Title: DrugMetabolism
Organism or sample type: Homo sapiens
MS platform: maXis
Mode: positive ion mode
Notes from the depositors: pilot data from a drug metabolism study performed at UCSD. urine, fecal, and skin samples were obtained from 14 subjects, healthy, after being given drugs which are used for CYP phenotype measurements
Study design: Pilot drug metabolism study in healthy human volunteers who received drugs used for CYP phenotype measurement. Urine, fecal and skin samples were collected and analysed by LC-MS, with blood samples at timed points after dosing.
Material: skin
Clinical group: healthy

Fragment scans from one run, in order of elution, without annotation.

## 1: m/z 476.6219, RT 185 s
(133.0815,999)
(89.0547,743)
(155.0974,589)
(102.0633,582)
(80.0501,528)
(177.1064,367)
(124.0828,333)
(199.1247,242)
(146.0937,239)
(474.2201,232)
(265.1419,215)
(245.1380,212)
(233.0801,202)
(164.1001,175)
(267.1560,175)
(221.1345,172)
(232.1325,155)
(111.0675,138)
(435.2325,138)
(125.0947,128)
(429.2712,124)
(281.1532,121)
(87.0384,118)
(325.1850,118)
(459.7491,118)
(230.0832,114)
(168.1033,111)
(153.0889,108)
(345.6695,108)
(385.1543,108)
(137.0781,101)
(209.0650,101)
(459.0851,101)
(204.7696,98)
(266.1426,98)
(332.2018,98)

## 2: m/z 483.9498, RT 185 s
(481.9231,999)
(133.0821,945)
(177.1089,925)
(482.2592,704)
(155.0956,637)
(481.2497,563)
(89.0529,550)
(166.0908,449)
(283.1765,422)
(481.2024,416)
(144.0749,328)
(102.0576,315)
(217.1078,315)
(221.1219,315)
(265.1508,308)
(87.0431,288)
(341.1489,288)
(102.0726,282)
(277.1403,275)
(479.2272,275)
(449.2443,268)
(481.3231,261)
(257.8219,255)
(380.4507,255)
(252.1318,248)
(482.3041,248)
(146.0864,235)
(166.1119,235)
(142.0875,228)
(219.0741,221)
(381.1938,221)
(399.1935,221)
(163.1078,215)
(481.2896,215)
(246.1170,208)

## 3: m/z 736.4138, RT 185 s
(736.4129,999)
(734.4468,151)
(733.9213,116)
(221.1396,67)
(133.0807,66)
(667.0157,63)
(639.8039,60)
(177.1088,56)
(213.1153,56)
(605.3187,53)
(405.2564,52)
(461.5581,51)
(411.0293,50)
(455.2740,50)
(485.2151,50)
(532.0530,50)
(343.2068,48)
(724.1692,48)
(732.3829,48)
(177.0825,47)
(309.1908,47)
(420.2480,47)
(527.9557,47)
(269.1536,46)
(385.4445,46)
(383.2012,45)
(304.2138,44)
(505.4250,44)
(548.6721,44)
(558.1861,44)
(551.3392,43)
(609.3395,43)
(169.0930,41)
(267.1507,41)
(309.8394,41)
(368.7093,41)

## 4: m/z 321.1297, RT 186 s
(321.1319,999)
(319.1494,145)
(227.0966,86)
(232.1357,72)
(169.0779,64)
(307.1827,62)
(264.1013,60)
(147.0592,58)
(163.0670,52)
(191.0636,52)
(217.1635,52)
(319.1828,52)
(121.0799,50)
(199.0899,50)
(247.0945,50)
(297.1157,50)
(125.0904,48)
(168.1110,48)
(273.0576,48)
(233.0379,46)
(319.0610,46)
(192.1078,44)
(200.9859,42)
(243.1195,42)
(137.0602,40)
(176.0504,40)
(188.0559,40)
(193.0571,40)
(241.1219,40)
(273.0005,40)
(179.0721,38)
(230.0523,38)
(255.0325,38)
(123.0365,36)
(124.0428,36)
(153.1270,36)

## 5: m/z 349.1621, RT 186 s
(349.1634,999)
(347.2289,104)
(193.1193,98)
(347.1831,88)
(329.8822,63)
(167.0302,60)
(291.1478,58)
(192.1120,55)
(211.0652,53)
(107.0437,51)
(133.0611,51)
(124.1242,50)
(224.0908,48)
(230.9897,48)
(287.0745,48)
(140.1142,46)
(212.0856,43)
(121.0958,41)
(125.0889,41)
(250.0881,41)
(147.0804,40)
(163.1257,40)
(169.0847,40)
(193.0688,40)
(231.1748,40)
(327.9961,40)
(134.0999,38)
(204.0504,38)
(237.0444,38)
(264.1272,38)
(277.1608,38)
(318.1016,38)
(335.2389,38)
(342.2262,38)
(181.0464,36)
(202.0475,36)

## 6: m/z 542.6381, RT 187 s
(337.1034,999)
(133.0839,329)
(89.0536,313)
(232.1265,225)
(188.1012,207)
(166.0854,162)
(540.9542,156)
(80.0493,120)
(177.1110,117)
(301.8556,113)
(124.0785,104)
(233.0751,97)
(146.0922,95)
(335.1844,95)
(540.7139,95)
(243.1292,88)
(540.6263,88)
(241.0388,86)
(259.1636,86)
(507.2790,83)
(261.1103,81)
(527.2952,81)
(192.1290,79)
(211.0942,79)
(222.8661,79)
(383.2354,74)
(90.0564,72)
(190.1168,72)
(243.1549,72)
(213.0634,70)
(319.0588,68)
(441.1308,68)
(131.0655,65)
(199.1211,65)
(524.2957,65)
(465.2928,63)

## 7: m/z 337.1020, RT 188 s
(337.1052,999)
(335.1803,50)
(335.2209,29)
(149.0520,15)
(109.0271,11)
(177.0860,11)
(207.0903,7)
(308.1154,7)
(183.0476,6)
(121.1016,6)
(97.0606,6)
(104.9235,6)
(177.0462,6)
(289.1418,6)
(249.1497,6)
(282.1686,6)
(153.0960,5)
(178.9973,5)
(239.0918,5)

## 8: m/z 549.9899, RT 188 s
(337.1043,999)
(338.1084,231)
(233.0783,105)
(133.0804,74)
(89.0544,70)
(177.1121,62)
(166.0874,50)
(134.0844,42)
(168.1046,42)
(221.1363,29)
(155.0986,26)
(339.1760,24)
(365.1369,24)
(285.0215,23)
(438.1544,23)
(548.2937,22)
(153.0853,21)

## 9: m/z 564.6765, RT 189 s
(337.1073,999)
(133.0832,414)
(249.1494,297)
(102.0618,182)
(177.1103,182)
(250.1476,165)
(144.0733,150)
(338.1017,136)
(561.9695,123)
(221.1404,115)
(493.2774,106)
(89.0535,98)
(249.1150,98)
(155.0947,91)
(188.1059,83)
(412.7074,76)
(506.2692,76)
(467.8249,72)
(190.0872,68)
(351.2203,68)
(247.0908,64)
(278.1543,64)
(338.1364,64)
(365.1265,64)
(146.0879,62)
(147.0929,62)
(406.0107,62)
(457.7799,62)
(461.1669,62)
(562.7676,62)
(124.0762,61)
(343.0362,61)
(405.1273,61)
(79.9772,59)
(168.1068,59)
(191.0299,59)

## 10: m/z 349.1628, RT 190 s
(349.1614,999)
(347.1097,27)
(327.0295,19)
(336.1148,18)
(347.1742,17)
(326.6747,15)
(333.2058,13)
(226.1095,13)
(338.1818,13)
(251.1190,13)
(272.0632,13)
(311.1129,13)
(296.2223,12)
(188.0830,12)
(271.1288,12)
(287.0161,11)
(304.1892,11)
(161.1229,11)
(181.0509,11)
(338.7429,11)
(105.0266,10)
(135.0747,10)
(233.1228,10)
(245.1212,10)
(282.0800,10)
(185.0758,10)
(233.0921,10)
(256.0944,10)
(151.1448,9)
(247.0679,9)
(187.1405,9)
(236.9586,9)
(252.1237,9)
(346.0365,9)
(122.0896,9)
(141.0885,9)

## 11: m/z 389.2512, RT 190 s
(389.2518,999)
(387.2076,61)
(265.1438,51)
(233.0722,47)
(193.1239,32)
(235.0891,30)
(317.2908,30)
(327.2368,29)
(177.0123,27)
(207.1463,25)
(225.1118,25)
(265.9514,25)
(329.0805,25)
(387.1676,25)
(149.0229,24)
(184.1328,24)
(277.1042,24)
(215.0650,23)
(223.0665,23)
(225.0746,23)
(251.0181,23)
(269.1337,23)
(304.1945,23)
(332.0560,23)
(229.1565,22)
(254.0235,22)
(291.7078,22)
(371.2628,22)
(109.0604,21)
(373.1949,21)
(387.2638,21)
(211.0694,20)
(221.1213,20)
(321.1066,20)
(370.1318,20)
(186.0955,19)

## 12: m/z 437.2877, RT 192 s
(437.2866,999)
(435.2704,477)
(435.2394,358)
(283.0251,108)
(195.0978,81)
(265.0063,61)
(137.0932,53)
(399.1485,52)
(242.1007,49)
(416.1381,47)
(165.0641,46)
(182.0493,46)
(265.1449,46)
(175.1194,45)
(292.1121,45)
(125.0937,42)
(189.1030,42)
(413.1922,42)
(141.0426,41)
(378.1986,41)
(175.0357,39)
(235.1126,39)
(434.2606,39)
(365.9882,38)
(163.1083,37)
(282.0835,37)
(207.1754,35)
(237.1512,35)
(283.1375,35)
(143.0932,34)
(173.0999,34)
(210.1360,34)
(221.1136,34)
(289.1772,34)
(321.0461,34)
(368.6703,34)

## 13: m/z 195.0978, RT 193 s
(195.0983,999)
(177.0861,63)
(107.0780,52)
(139.0744,50)
(123.0886,48)
(164.0751,48)
(135.0370,46)
(158.1030,39)
(121.0615,37)
(172.9844,37)
(165.0513,33)

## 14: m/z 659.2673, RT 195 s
(181.0472,999)
(349.1971,238)
(343.1059,190)
(337.1031,168)
(179.1028,162)
(363.2148,159)
(632.0591,159)
(99.0724,149)
(173.1334,149)
(263.1562,143)
(335.2170,127)
(99.0404,124)
(197.0603,117)
(351.2228,114)
(272.1534,111)
(479.1588,111)
(131.0828,108)
(313.2710,108)
(656.2953,108)
(419.2347,105)
(454.2107,105)
(549.1541,105)
(319.1470,101)
(335.1874,101)
(421.2675,101)
(487.7900,101)
(551.7921,101)
(95.0468,98)
(341.1763,98)
(384.1804,98)
(429.6699,98)
(219.1354,95)
(240.1341,95)
(407.0526,95)
(629.3589,95)
(655.6149,95)

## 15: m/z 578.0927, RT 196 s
(365.1355,999)
(337.1066,510)
(221.1375,387)
(575.3177,292)
(366.1416,276)
(133.0828,270)
(89.0553,205)
(309.1652,179)
(124.0773,155)
(261.1064,151)
(335.1851,107)
(102.0647,101)
(368.2183,91)
(463.2679,89)
(99.0436,85)
(259.0927,85)
(380.4214,83)
(516.5799,81)
(291.1616,79)
(553.7997,77)
(338.1111,73)
(337.2554,72)
(563.2908,72)
(111.0664,70)
(267.1491,70)
(292.1118,70)
(367.1457,70)
(146.0906,66)
(188.1115,66)
(143.0636,64)
(576.5660,64)
(142.0574,62)
(233.0763,62)
(274.1720,62)
(402.1734,62)
(419.2379,62)

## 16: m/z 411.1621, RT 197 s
(411.1659,999)
(409.2508,210)
(351.1452,195)
(409.2208,113)
(291.1223,94)
(149.0946,67)
(251.1633,67)
(99.0364,56)
(225.1151,46)
(258.1064,45)
(347.1977,44)
(342.0069,36)
(251.1287,35)
(305.2191,35)
(391.2116,35)
(132.0870,33)
(143.1067,32)
(353.2139,32)
(395.2516,32)
(298.1800,31)
(141.0917,30)
(92.0532,29)
(200.0760,29)
(391.2526,29)
(139.0759,28)
(165.0907,28)
(167.0692,28)
(189.1236,28)
(305.0938,28)
(329.0323,28)
(183.0544,27)
(231.0290,27)
(379.1436,27)
(381.1685,27)
(212.1328,26)
(395.1526,26)

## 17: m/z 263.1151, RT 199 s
(261.1097,999)
(263.1149,229)

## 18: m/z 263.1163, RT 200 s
(261.1101,999)
(263.1193,468)
(245.1566,142)
(217.1615,110)
(155.9829,55)
(176.0749,55)
(220.1295,48)
(97.0976,38)
(151.0734,34)
(206.0871,34)
(239.0003,31)
(95.0750,30)
(222.1290,30)
(140.0297,28)
(167.0657,28)
(127.1070,25)
(184.9602,25)
(210.1423,24)
(260.7736,24)

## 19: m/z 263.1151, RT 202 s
(261.1089,999)
(263.1133,235)

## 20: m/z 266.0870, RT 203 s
(105.0304,999)
(163.0744,731)
(253.0141,579)
(127.1061,204)
(200.9796,189)
(181.1225,183)
(156.1072,180)
(209.0289,171)
(164.0763,125)
(196.9557,116)
(155.0995,107)
(149.0538,97)
(264.1147,97)
(256.1220,94)
(192.1056,88)
(249.1408,88)
(194.9710,85)
(123.0837,82)
(241.0200,82)
(137.0954,76)
(197.9543,76)
(205.0598,76)
(233.0948,76)
(145.0973,73)
(225.1941,73)
(234.9804,73)
(143.0986,70)
(114.0425,67)
(164.9801,67)
(200.0457,67)
(236.9987,67)
(207.0277,64)
(251.0009,64)
(211.0030,61)
(169.0843,58)
(189.0862,58)

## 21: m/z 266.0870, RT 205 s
(253.0155,999)
(105.0292,802)
(163.0742,527)
(194.9726,172)
(201.9863,170)
(200.9821,166)
(207.0273,133)
(254.0190,133)
(106.0326,128)
(164.0849,126)
(266.0851,124)
(235.0057,118)
(207.1701,93)
(81.0288,91)
(182.9713,87)
(209.0241,87)
(247.0591,87)
(212.9800,83)
(255.0190,75)
(195.1852,72)
(205.0146,68)
(219.2618,68)
(240.0797,64)
(252.0031,64)
(77.0326,62)
(123.0484,62)
(253.9486,62)
(99.0773,58)
(132.9764,58)
(149.9911,58)
(235.0796,58)
(191.0827,56)
(205.0724,56)
(219.1812,56)
(196.9464,54)
(167.0191,52)

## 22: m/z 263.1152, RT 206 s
(261.1091,999)
(263.1154,283)

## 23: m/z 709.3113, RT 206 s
(471.1887,999)
(472.1974,230)
(301.1036,110)
(365.1408,99)
(473.1967,85)
(245.0691,73)
(381.1926,67)
(473.2512,64)
(149.0515,61)
(469.1154,53)
(409.0977,49)
(394.2445,45)
(227.0660,44)
(125.0920,43)
(364.1099,43)
(367.1405,43)
(251.0739,42)
(133.0857,40)
(277.1826,39)
(367.1826,39)
(460.2787,39)
(79.0496,38)
(231.0953,38)
(252.1175,38)
(386.1524,38)
(295.0875,37)
(312.2044,37)
(351.2112,37)
(442.1763,37)
(351.0500,35)
(366.1469,35)
(430.0644,35)
(453.2745,35)
(672.2402,35)
(402.1376,34)
(548.6521,33)

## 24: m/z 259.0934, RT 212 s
(259.0937,999)

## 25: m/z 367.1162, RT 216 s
(365.1371,999)
(367.1183,524)
(349.1949,76)
(365.2343,73)
(349.2415,67)
(293.1182,47)
(293.1547,44)
(243.0973,39)
(303.1621,35)
(275.0917,33)
(178.0941,32)
(246.1062,32)
(223.1346,31)
(244.0944,31)
(97.0947,30)
(209.1134,30)
(230.1415,30)
(101.0549,28)
(170.0441,28)
(207.1361,26)
(341.1239,26)
(129.0880,25)
(184.1383,25)
(292.1648,25)
(324.3157,25)
(365.0749,25)
(175.1289,24)
(264.1968,24)
(329.0018,24)
(348.1268,24)
(352.2652,24)
(159.1239,23)
(251.0886,23)
(261.1147,23)
(285.0785,23)

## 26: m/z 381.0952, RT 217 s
(381.0928,999)
(233.0769,524)
(379.2141,118)
(234.0794,80)
(247.0931,68)
(233.0460,62)
(121.0605,61)
(261.1296,57)
(275.0925,52)
(335.6657,52)
(153.1309,50)
(127.0374,48)
(261.2164,48)
(339.2254,46)
(128.0768,45)
(160.9884,45)
(343.0384,43)
(113.0568,41)
(299.0648,41)
(212.1580,39)
(321.1592,39)
(345.2148,39)
(361.1554,39)
(364.2071,39)
(203.1424,37)
(327.2099,37)
(339.1235,37)
(123.0777,36)
(261.0870,36)
(355.1850,36)
(121.0980,34)
(171.0010,34)
(305.0202,34)
(123.0417,32)
(208.1404,32)
(209.0476,32)

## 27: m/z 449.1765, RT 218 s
(149.0570,999)
(449.1785,997)
(149.0217,286)
(193.0850,202)
(89.0553,133)
(447.2379,85)
(105.0300,64)
(150.0647,60)
(281.1042,41)
(327.1371,38)
(341.1009,37)
(193.1160,35)
(433.2708,35)
(237.0774,34)
(151.0652,33)
(333.1006,33)
(447.2774,31)
(342.0985,28)
(249.1443,25)
(344.1783,25)
(161.1356,24)
(194.0875,24)
(404.2221,24)
(265.1730,23)
(299.0888,23)
(307.1543,22)
(446.2475,21)
(251.0655,20)

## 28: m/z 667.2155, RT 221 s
(353.0990,999)
(337.1056,441)
(354.1042,262)
(338.1089,102)
(351.1835,60)
(665.3566,45)
(355.1068,41)
(335.2216,39)
(333.2330,39)
(337.2008,35)
(665.3171,35)
(335.1811,34)
(354.0512,33)
(663.4365,29)
(287.1061,28)
(353.2339,27)
(626.6672,27)
(609.2523,25)
(321.2021,25)
(493.2226,24)
(504.2575,24)
(309.2047,23)
(365.1339,23)
(445.1675,23)
(428.7231,23)
(406.0337,22)
(349.2250,21)
(546.2104,21)

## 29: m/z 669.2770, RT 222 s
(669.2721,999)
(353.0969,477)
(337.1029,296)
(609.2477,229)
(354.1017,87)
(549.2251,82)
(666.3117,78)
(338.2088,77)
(610.2575,73)
(227.1409,72)
(338.1032,66)
(549.2543,66)
(667.3287,59)
(369.1754,58)
(667.2507,58)
(337.2239,53)
(228.1444,51)
(667.2994,51)
(265.1743,50)
(313.1576,48)
(666.3824,47)
(429.1940,46)
(489.2070,46)
(667.3734,46)
(383.1698,45)
(423.0417,45)
(611.2623,45)
(169.1027,43)
(353.0410,42)
(355.1073,42)
(380.1854,42)
(457.2589,42)
(199.0865,41)
(478.1875,41)
(533.2299,41)
(409.0718,38)

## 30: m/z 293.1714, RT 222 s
(273.1883,999)
(165.0750,521)
(274.1913,403)
(277.2089,281)
(276.1932,244)
(293.1694,210)
(97.0973,176)
(277.2368,176)
(275.1958,166)
(246.1989,152)
(125.1264,146)
(159.1124,129)
(123.0431,119)
(179.0755,119)
(291.1981,119)
(109.0969,115)
(191.1780,115)
(87.0767,112)
(224.1268,112)
(264.1499,108)
(159.0780,105)
(269.1009,105)
(282.1623,105)
(123.1136,98)
(245.1955,95)
(240.0178,91)
(105.0300,88)
(135.1163,88)
(149.1306,85)
(193.1585,85)
(223.0366,85)
(273.0793,85)
(277.1465,85)
(125.0956,81)
(179.1434,81)
(232.1346,81)

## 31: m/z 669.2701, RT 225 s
(669.2720,999)
(609.2533,187)
(337.1025,86)
(353.0988,73)
(667.3203,60)
(667.3649,52)
(489.2083,51)
(610.2504,46)
(227.1473,39)
(490.2114,36)
(549.2395,34)
(550.2121,33)
(429.1929,30)
(369.1678,29)
(338.1118,28)
(359.2157,28)
(666.3813,26)
(649.3426,25)
(409.1753,24)
(550.2399,24)
(611.2717,23)
(293.1730,23)
(305.1768,23)
(123.0748,22)
(223.1267,22)
(314.1557,21)
(393.0511,21)
(222.1205,21)
(455.2137,19)
(507.0335,19)
(568.3812,18)
(353.2294,18)
(613.3340,18)
(623.3439,18)
(629.6475,17)
(291.1533,17)

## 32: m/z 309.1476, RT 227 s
(309.1485,999)
(162.0660,325)
(137.0569,229)
(161.0558,170)
(235.0721,169)
(185.0932,137)
(256.1046,108)
(147.0435,105)
(133.0621,86)
(277.1151,84)
(253.0812,80)
(245.1964,76)
(267.1058,73)
(131.0470,70)
(207.0759,70)
(281.1601,70)
(144.0556,69)
(203.1062,69)
(210.0985,69)
(236.0773,69)
(93.0678,67)
(215.1000,67)
(183.0816,65)
(123.0343,64)
(307.1912,64)
(84.0827,61)
(179.0922,57)
(187.1140,56)
(188.0841,54)
(264.1391,54)
(203.0678,53)
(231.1117,53)
(81.0636,51)
(202.0966,51)
(277.1960,51)
(244.1235,49)

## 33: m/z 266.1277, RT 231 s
(191.0370,999)
(210.0656,959)
(154.0004,788)
(163.0035,763)
(219.0510,536)
(182.0300,528)
(183.0265,495)
(208.9984,479)
(163.0734,374)
(249.1847,374)
(237.0680,333)
(189.1355,325)
(135.1144,309)
(130.9976,300)
(247.1007,300)
(117.0054,292)
(110.9770,284)
(238.0806,284)
(168.0188,268)
(136.0133,244)
(190.9738,235)
(249.1468,235)
(79.0416,211)
(140.0019,203)
(163.1090,195)
(233.0748,195)
(250.1505,195)
(203.0706,187)

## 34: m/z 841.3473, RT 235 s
(841.3455,999)
(781.3312,169)
(782.3264,57)
(721.3149,38)
(661.2891,32)
(783.3231,27)
(339.1939,21)
(601.2612,20)
(279.1749,17)
(399.2157,14)
(804.7773,13)
(728.5668,12)
(839.4561,12)
(225.1291,11)
(839.4076,11)
(838.4384,11)
(839.3157,11)
(83.0444,10)
(605.2203,10)
(724.8512,10)
(119.0676,10)
(340.2039,10)
(507.2940,10)
(463.2597,10)
(838.3702,9)
(183.1118,9)
(95.0425,9)
(662.3851,9)
(390.9015,9)
(426.3598,9)
(527.3338,9)
(531.3546,9)
(166.1076,8)
(602.2686,8)
(665.3793,8)
(787.8341,8)

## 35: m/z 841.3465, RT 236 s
(841.3452,999)
(781.3237,87)
(782.3344,61)
(721.3041,56)
(279.1710,25)
(339.1984,21)
(722.2959,18)
(662.2783,17)
(193.0919,17)
(661.2645,15)
(173.0920,14)
(723.3093,14)
(662.3198,12)
(399.2072,12)
(459.2375,11)
(206.1259,11)
(399.2424,11)
(783.3215,11)
(429.2632,10)
(481.2180,10)
(171.1026,9)
(541.2495,9)
(556.3071,9)
(838.4512,9)
(501.3154,9)
(601.2584,9)
(707.7964,9)
(437.7512,9)
(671.6948,9)
(478.2514,8)
(706.2165,8)
(780.2576,8)
(816.9513,8)
(310.1335,8)
(611.3578,8)
(767.4051,8)

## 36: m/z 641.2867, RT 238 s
(641.2843,999)
(453.1876,366)
(227.1246,215)
(471.1761,176)
(638.3625,132)
(639.2936,132)
(639.3275,122)
(454.1770,112)
(638.3951,105)
(293.1154,100)
(271.1729,90)
(329.0256,88)
(263.0778,85)
(367.1401,83)
(211.1433,81)
(425.1645,81)
(639.3908,81)
(111.0722,78)
(322.1913,78)
(433.2254,78)
(638.3029,78)
(639.1230,78)
(303.1234,76)
(257.0378,73)
(120.0183,71)
(221.1369,71)
(285.1086,71)
(289.1297,71)
(405.0185,71)
(435.1476,71)
(461.0840,71)
(89.0552,68)
(230.2503,68)
(240.0036,68)
(251.0298,68)
(376.1564,68)

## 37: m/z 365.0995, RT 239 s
(365.0999,999)
(180.9871,93)
(237.0529,35)
(162.9769,27)
(238.0570,24)
(198.9976,23)
(363.2126,22)
(134.9808,21)
(149.0573,21)
(323.0757,21)
(243.1090,20)
(303.2088,20)
(163.0701,17)
(187.1614,16)
(275.1885,14)
(243.0406,13)
(330.0062,12)
(200.0023,12)
(273.0690,11)
(239.1568,11)
(277.1746,11)
(279.2359,11)
(305.2149,11)
(239.1269,10)
(304.2224,10)
(175.0959,10)
(265.1288,9)
(328.2274,9)
(226.0888,9)
(235.1339,9)
(318.0603,9)
(349.2053,9)
(320.2768,9)
(207.1000,8)
(255.0587,8)
(363.1764,8)

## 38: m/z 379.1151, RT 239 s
(379.1142,999)
(377.2332,142)
(344.0711,41)
(227.1329,37)
(282.1655,35)
(309.1524,35)
(304.1611,33)
(121.0984,32)
(266.9790,32)
(200.1046,31)
(226.0892,31)
(372.1951,31)
(195.1149,30)
(267.9991,28)
(287.2150,28)
(149.0048,26)
(193.1368,26)
(281.0409,26)
(85.0583,25)
(360.2525,25)
(99.0361,24)
(207.1465,24)
(233.0524,24)
(261.0587,24)
(308.1055,24)
(359.2002,24)
(173.0073,23)
(213.1139,23)
(245.0665,23)
(223.1368,22)
(249.0766,22)
(323.1297,22)
(351.1829,22)
(109.1000,21)
(313.1065,21)
(361.2624,21)

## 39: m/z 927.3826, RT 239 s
(927.3832,999)
(867.3640,187)
(868.3509,72)
(807.3412,35)
(305.1920,24)
(687.3218,20)
(365.2091,20)
(808.3422,20)
(306.2001,19)
(925.5162,19)
(426.2217,18)
(627.2792,18)
(747.3123,18)
(672.9333,18)
(905.6114,18)
(359.1663,18)
(230.1061,16)
(425.2284,16)
(869.3686,15)
(818.7117,15)
(349.3235,14)
(553.2476,14)
(509.2121,14)
(481.3480,12)
(767.3146,12)
(867.2719,12)
(438.2443,12)
(541.2078,12)
(802.4879,12)
(840.3840,12)
(925.3155,12)
(317.0101,11)
(465.1711,11)
(475.2112,11)
(856.2517,11)
(432.2277,11)

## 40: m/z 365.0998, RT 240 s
(365.1012,999)
(180.9868,635)
(162.9754,182)
(363.2165,149)
(237.0497,125)
(293.1156,82)
(255.0574,78)
(311.1221,65)
(347.6729,60)
(123.0755,57)
(243.0948,55)
(181.9925,54)
(335.2103,54)
(328.1706,52)
(117.0736,49)
(341.0837,49)
(105.0254,48)
(233.1599,48)
(358.6660,48)
(181.0900,46)
(199.1461,46)
(93.0650,44)
(108.0832,44)
(327.2290,44)
(153.0467,43)
(164.1098,38)
(252.9146,36)
(303.0208,36)
(163.0079,35)
(193.1124,35)
(258.1055,35)
(219.0557,33)
(247.0632,33)
(297.2006,33)
(112.9944,32)
(347.2025,32)
